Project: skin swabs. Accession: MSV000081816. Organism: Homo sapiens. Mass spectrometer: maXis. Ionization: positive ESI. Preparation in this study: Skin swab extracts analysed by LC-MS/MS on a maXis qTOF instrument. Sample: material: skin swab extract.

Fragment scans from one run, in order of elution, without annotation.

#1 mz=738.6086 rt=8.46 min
strong (>30%): 145.121 734.545 735.549 736.550 738.619
medium (5-30%): 95.088 99.077 101.057 197.017 217.173 223.038 228.123 250.973 289.241 290.243 300.071 361.289 427.345 430.277 431.279 495.273 553.873 559.619 577.465 583.376 710.117 721.587 722.575

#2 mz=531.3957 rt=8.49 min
strong (>30%): 115.109 117.089 173.150 175.130 233.172
medium (5-30%): 98.115 101.093 108.084 174.156 176.130 218.935 231.155 234.172 259.212 291.212 349.257 367.267 407.296 448.281 489.710 495.437 529.450
weak (<5%): 101.061 177.133 298.006 309.202 350.265 428.303

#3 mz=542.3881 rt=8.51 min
strong (>30%): 81.030 115.110 117.089 173.151 231.191 369.260
medium (5-30%): 101.099 118.090 137.105 174.153 175.131 176.146 185.133 214.155 215.163 233.174 243.170 269.206 272.194 289.240 307.249 347.282 387.268 427.305 429.272 485.337 487.330 488.325

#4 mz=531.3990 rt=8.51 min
strong (>30%): 115.109 117.090 173.152 175.132 233.173
medium (5-30%): 99.086 101.095 115.075 174.159 176.132 193.140 231.193 234.180 291.215 349.255 531.406
weak (<5%): 116.115 118.093 136.107 142.115 158.115 232.201 309.214 363.141 363.224 465.339 466.337 474.308

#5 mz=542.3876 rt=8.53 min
strong (>30%): 81.029 115.110 173.151 175.129 231.191
medium (5-30%): 101.096 116.112 117.088 174.155 175.086 185.129 214.162 232.194 233.174 243.172 272.193 289.237 292.216 311.213 329.227 349.252 369.260 371.238 380.994 389.252 427.307 445.313 485.344

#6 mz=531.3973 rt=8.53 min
strong (>30%): 115.111 117.089 173.149 175.135 233.171
medium (5-30%): 101.094 115.074 118.092 135.048 176.133 231.190 239.172 246.108 291.220 292.220 315.141 349.252 407.298 408.325 484.349 511.396
weak (<5%): 184.885 215.087 249.203 301.099 319.176 412.345 517.490

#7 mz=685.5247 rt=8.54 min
strong (>30%): 261.219 319.260 685.534
medium (5-30%): 107.046 117.093 127.145 175.118 193.121 251.176 262.229 291.235 309.206 320.264 367.264 377.299 435.346 436.352 493.404 682.556
weak (<5%): 103.074 190.901 225.045 233.220 301.255 349.322 377.205 478.757 553.422

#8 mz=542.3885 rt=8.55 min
strong (>30%): 81.029 115.108 117.089 173.150 289.234
medium (5-30%): 134.119 174.165 175.132 185.130 214.157 232.193 233.167 243.174 272.704 291.224 301.207 306.256 347.321 349.256 356.240 359.760 429.280 445.305 473.309 487.317 504.349 539.383 540.343

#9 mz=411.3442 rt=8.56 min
strong (>30%): 411.345
medium (5-30%): 95.080 140.061 155.137 176.099 240.052 240.230 245.176 273.979 299.213 333.919 338.228
weak (<5%): 157.838 158.048 228.021 292.198 368.111

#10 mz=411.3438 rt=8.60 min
strong (>30%): 411.345
medium (5-30%): 95.084 98.072 109.097 151.146 191.899 219.160 239.236 242.197 311.279 327.072 334.154 340.866 342.132 347.355 355.297 367.241 394.325 395.375 409.219 409.300
weak (<5%): 170.997 191.120 297.946 409.365

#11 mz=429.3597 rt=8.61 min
strong (>30%): 257.226 285.237 411.344 412.350 429.366
medium (5-30%): 139.147 155.139 163.106 198.053 201.148 228.121 229.183 229.214 230.180 233.119 258.209 286.242 307.256 326.165 328.134 351.170 355.341 368.362 405.971 411.475 426.363 427.327 427.364

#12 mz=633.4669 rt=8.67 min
strong (>30%): 633.467
weak (<5%): 115.076 163.127 183.098 245.168 259.112 266.252 271.151 301.203 307.089 329.185 331.213 351.260 375.090 385.113 416.971 449.078 466.851 482.804 495.311 508.320 518.376 577.422 588.330 595.881 614.542 615.388 629.442

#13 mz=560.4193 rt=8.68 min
strong (>30%): 115.111 117.089 173.151 175.130
medium (5-30%): 87.041 101.096 115.073 116.114 157.119 159.134 174.153 176.130 231.192 233.172 234.178 291.214 349.256 367.263 407.300
weak (<5%): 89.058 133.079 137.101 166.125 232.198 292.219 351.267 416.305 523.378

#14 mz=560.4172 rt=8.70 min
strong (>30%): 115.110 117.088 173.152 175.130 233.172
medium (5-30%): 97.101 99.079 115.074 118.092 159.131 174.157 176.133 231.196 234.179 291.213 292.221 349.255 407.299 483.350
weak (<5%): 101.067 101.101 116.113 117.119 175.188 291.241 304.165 406.097 558.467

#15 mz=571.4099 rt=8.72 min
strong (>30%): 81.028 115.110 117.090 173.152 214.156
medium (5-30%): 99.075 101.095 116.114 159.135 174.156 175.131 231.193 233.170 272.197 289.237 301.216 311.217 313.200 347.278 348.291 371.237 427.305 429.288 445.311 465.332 485.344 487.321 546.362

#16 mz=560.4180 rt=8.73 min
strong (>30%): 115.109 117.089 173.152 175.129 233.170 291.213
medium (5-30%): 101.094 115.073 118.095 135.106 145.119 158.117 174.153 176.136 231.155 231.192 234.174 292.227 307.956 312.257 349.255 367.271 434.097 465.337 503.364 541.385 557.428 558.428

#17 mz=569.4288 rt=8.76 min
strong (>30%): 115.110 173.154 175.135 282.274 387.282 445.305 569.437
medium (5-30%): 81.031 89.060 117.085 118.090 185.131 197.109 243.165 249.200 290.254 301.297 309.340 312.315 315.197 329.220 347.281 407.354 427.281 487.338 503.363 540.409 559.386

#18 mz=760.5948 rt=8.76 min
strong (>30%): 175.132 233.154 261.224 291.205 706.453 715.778 758.575 760.588
medium (5-30%): 135.077 209.112 213.105 277.218 313.303 328.181 365.127 371.240 503.307 599.180 626.184 661.358 707.442 716.182 740.540 746.455 756.715 757.533 757.565 758.001

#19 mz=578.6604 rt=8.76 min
strong (>30%): 578.657
medium (5-30%): 115.112 116.095 138.061 173.153 191.129 197.111 199.989 206.078 227.192 228.118 233.173 245.098 275.211 289.236 297.230 298.343 325.089 368.326 389.211 426.201 427.311 427.771 505.291 536.359 561.462 571.407 575.398

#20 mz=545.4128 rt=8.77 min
strong (>30%): 545.411
medium (5-30%): 133.086 227.202 347.186 353.108 460.303 494.874
weak (<5%): 124.078 293.209 302.305 368.268 377.153 484.018 485.374 494.542 526.040 543.380

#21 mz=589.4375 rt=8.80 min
strong (>30%): 117.089 173.152 175.130 587.558
medium (5-30%): 103.080 115.071 115.106 131.100 156.077 157.125 174.157 176.138 190.145 219.156 225.130 233.170 234.174 281.186 289.160 291.221 321.150 371.241 517.360 531.363 536.385 555.300 573.306 586.452

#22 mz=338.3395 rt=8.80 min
strong (>30%): 82.988 97.098 111.121 262.259 291.013 297.333 321.256 321.315

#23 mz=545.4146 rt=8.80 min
strong (>30%): 545.414
medium (5-30%): 101.059 125.081 139.050 161.118 171.176 209.041 217.079 227.207 249.986 275.019 320.259 360.203 375.237 376.206 394.391 419.259 437.010 506.876 507.440 525.453 528.464 529.404 542.401 542.439 543.369 543.474 543.539

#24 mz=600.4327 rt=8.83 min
strong (>30%): 115.110 173.153 175.131 214.154 233.172
medium (5-30%): 81.029 98.983 102.098 111.152 117.088 231.199 232.196 234.192 243.176 269.720 272.192 292.710 331.215 347.274 369.263 371.240 387.263 389.242 427.301 429.281 487.333 503.354 598.445

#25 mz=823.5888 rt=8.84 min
strong (>30%): 823.588
weak (<5%): 126.059 199.104 214.111 246.104 285.171 325.184 333.154 371.240 387.238 388.241 406.362 440.187 473.310 560.507 573.414 585.451 611.417 617.517 737.485 738.485 739.493 819.617 819.851 820.624 821.482 821.577 821.640

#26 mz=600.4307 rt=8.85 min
strong (>30%): 115.110 173.151 231.194
medium (5-30%): 81.029 117.089 157.122 174.157 175.130 185.134 214.155 233.174 235.162 243.171 255.157 272.193 272.699 289.233 311.221 347.279 359.257 369.257 371.239 429.288 445.315 485.349 487.323 504.353 559.371

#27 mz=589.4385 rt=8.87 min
strong (>30%): 115.110 117.090 173.152 175.132
medium (5-30%): 99.080 101.093 174.154 175.168 176.134 206.141 232.198 233.173 234.177 251.187 291.218 292.220 309.228 349.256 407.298 425.322 466.347 587.556
weak (<5%): 85.095 101.113 156.139 159.137 231.193 562.277

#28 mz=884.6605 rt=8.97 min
strong (>30%): 227.197 881.630 882.636
medium (5-30%): 173.134 215.119 228.198 229.207 233.178 247.124 285.095 347.307 353.222 427.004 483.351 563.369 577.393 601.447 620.293 620.436 640.971 662.431 808.551 823.617 830.188 881.281 882.545 882.751 884.667

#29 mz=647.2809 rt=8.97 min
strong (>30%): 479.368 480.372
medium (5-30%): 204.158 206.894 228.117 299.337 481.374 537.317 618.927 645.460
weak (<5%): 98.985 274.245 298.353 353.215 385.760 480.469 483.144 486.368 520.416 533.304 547.353 601.500 609.696 643.516 644.587 645.623

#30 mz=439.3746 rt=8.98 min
strong (>30%): 439.378
medium (5-30%): 109.101 190.901 205.190 211.199 225.173 234.106 309.868 354.820 358.289 381.222 418.216 422.423 437.349
weak (<5%): 437.867

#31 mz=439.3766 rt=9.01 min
strong (>30%): 439.378
medium (5-30%): 109.101 183.169 200.103 416.056 437.152
weak (<5%): 97.099 165.166 271.242 349.994

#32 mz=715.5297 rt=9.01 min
strong (>30%): 715.535
medium (5-30%): 278.189 283.262 335.148 349.156 406.189 712.555 714.003
weak (<5%): 227.194 256.817 258.209 273.194 300.087 301.223 303.174 329.143 360.297 398.319 415.286 416.010 440.357 525.512 543.352 559.922 571.423 620.371 634.454 713.497

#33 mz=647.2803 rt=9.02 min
strong (>30%): 479.371
medium (5-30%): 87.044 115.111 117.089 252.175 386.291 480.381 481.365
weak (<5%): 145.120 157.048 199.161 207.208 233.169 244.191 339.091 348.248 392.314 413.383 427.283 463.404 465.373 521.388 587.312 589.275 603.522 640.991 645.426 645.531

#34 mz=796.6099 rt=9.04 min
strong (>30%): 227.200 796.612
medium (5-30%): 88.043 101.094 173.154 228.201 337.324 339.143 378.271 431.901 453.309 549.376 640.935 686.473 688.305 735.553 736.693 737.568 760.113 793.533
weak (<5%): 191.120 200.860 260.236 463.385 501.383 592.369 781.583 794.516

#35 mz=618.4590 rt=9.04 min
strong (>30%): 115.110 117.090 173.152 175.131 233.173
medium (5-30%): 99.079 101.093 115.070 116.113 118.093 124.086 157.122 158.120 174.149 176.140 215.160 231.192 234.178 251.182 261.223 291.216 293.219 349.252 350.266 408.302 523.373
weak (<5%): 218.120 289.245

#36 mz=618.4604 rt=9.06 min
strong (>30%): 115.109 117.089 173.153 175.130 233.172
medium (5-30%): 99.080 101.096 115.075 118.095 157.120 174.157 176.136 231.191 234.174 291.215 349.258 350.262 367.264 407.294 465.332
weak (<5%): 116.082 175.165 204.150 292.232 313.214 408.303 425.308 540.039

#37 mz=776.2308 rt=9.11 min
strong (>30%): 223.064 297.081 355.072 359.026 371.102
medium (5-30%): 207.031 225.040 227.200 266.988 281.051 285.006 299.063 341.022 356.068 372.099 373.104 389.105 429.089 430.091 445.118 446.112 447.111 503.104 519.143 521.134 741.204 773.567 776.232

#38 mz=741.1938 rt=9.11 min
strong (>30%): 281.049 299.061 300.064 341.015 355.072 415.027 429.083 503.101 504.112
medium (5-30%): 147.067 149.069 221.081 239.092 266.997 282.049 283.041 295.108 301.058 326.959 342.020 359.021 361.022 371.119 430.095 505.101 515.345 569.921 738.533

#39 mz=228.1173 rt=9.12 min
strong (>30%): 228.119
medium (5-30%): 113.958 177.953 184.950 198.081

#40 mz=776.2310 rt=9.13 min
strong (>30%): 355.071 359.038 371.100 773.601 774.580
medium (5-30%): 223.061 225.064 227.197 267.001 267.994 281.050 297.083 299.060 325.998 341.013 356.072 372.096 389.104 429.085 445.113 503.098 519.142 651.411 691.443 693.987 741.205 772.593 776.238

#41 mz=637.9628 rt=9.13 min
strong (>30%): 101.096 117.087 173.153 189.148 191.169 236.231 283.257 301.716 308.714 330.194 371.215 409.337 429.284 430.299 453.349 464.366 472.367 497.381 503.329 601.429 615.770 635.465 636.412 637.960

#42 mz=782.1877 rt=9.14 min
strong (>30%): 778.555 779.550 780.577 782.190
medium (5-30%): 103.066 113.056 161.055 225.066 228.097 247.214 266.999 268.017 270.006 286.017 297.082 298.089 336.234 338.240 359.127 373.095 374.107 445.128 448.141 553.388 765.054 779.235 780.511 780.617

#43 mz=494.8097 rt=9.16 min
strong (>30%): 318.789 489.810
medium (5-30%): 98.983 124.036 190.925 206.106 225.119 228.119 252.034 267.273 272.806 274.801 275.793 280.874 281.862 309.237 311.038 319.790 336.799 343.805 380.073 380.782 408.781 453.790 474.392 487.806 491.380 494.805

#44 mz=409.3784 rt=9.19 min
strong (>30%): 409.377
medium (5-30%): 95.084 109.099 111.109 123.112 157.096 161.125 175.149 176.150 185.138 187.147 192.006 200.150 201.180 206.205 213.167 215.180 243.184 243.213 257.230 259.243 270.881 311.257 325.286 339.301 340.826 353.316 387.980

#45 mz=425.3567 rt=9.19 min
strong (>30%): 127.146 155.066 281.206
medium (5-30%): 109.065 127.074 196.093 202.875 203.126 210.071 257.262 260.149 261.982 273.263 282.207 282.280 300.214 320.793 353.094 354.053 382.225 382.250
weak (<5%): 260.180 260.211

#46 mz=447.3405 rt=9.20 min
strong (>30%): 447.336
medium (5-30%): 149.016 178.086 187.148 223.060 227.033 231.786 254.243 279.949 288.847 307.950 332.966 360.023 361.025 379.991 430.070 445.270 445.307

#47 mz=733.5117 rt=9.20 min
strong (>30%): 227.199 228.121 229.104 261.120 307.260 374.865 424.006 483.766 647.447 703.942 730.555 731.432
medium (5-30%): 117.108 281.265 294.322 297.261 447.283 453.361 470.305 528.310 587.008 592.426 647.403 665.251 677.441 719.823 729.528 731.497

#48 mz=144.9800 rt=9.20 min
strong (>30%): 121.964 144.981
medium (5-30%): 103.954 116.967 122.967 131.955

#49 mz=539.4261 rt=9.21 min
strong (>30%): 539.425
medium (5-30%): 282.277 537.542
weak (<5%): 149.135 172.855 174.857 178.161 228.118 229.120 230.214 246.800 254.245 261.038 267.266 275.795 281.293 285.276 299.305 382.797 454.780 477.012 487.470 489.801 491.806 509.871 512.864 513.824 522.448

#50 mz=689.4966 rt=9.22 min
strong (>30%): 689.495
medium (5-30%): 603.382
weak (<5%): 115.114 161.106 173.155 174.157 206.075 207.135 214.117 227.193 231.203 236.177 282.273 335.276 352.049 386.903 391.225 429.290 452.910 497.329 545.366 630.367 650.485 667.963 686.522 687.186 687.445 687.550

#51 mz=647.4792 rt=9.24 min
strong (>30%): 115.110 117.089 173.153 175.131 233.172 645.466
medium (5-30%): 97.063 99.083 101.096 115.073 116.112 176.132 195.146 217.244 231.191 234.181 251.200 291.215 349.258 407.285 409.307 465.336 483.354 523.356 644.510 645.532 645.588 647.478
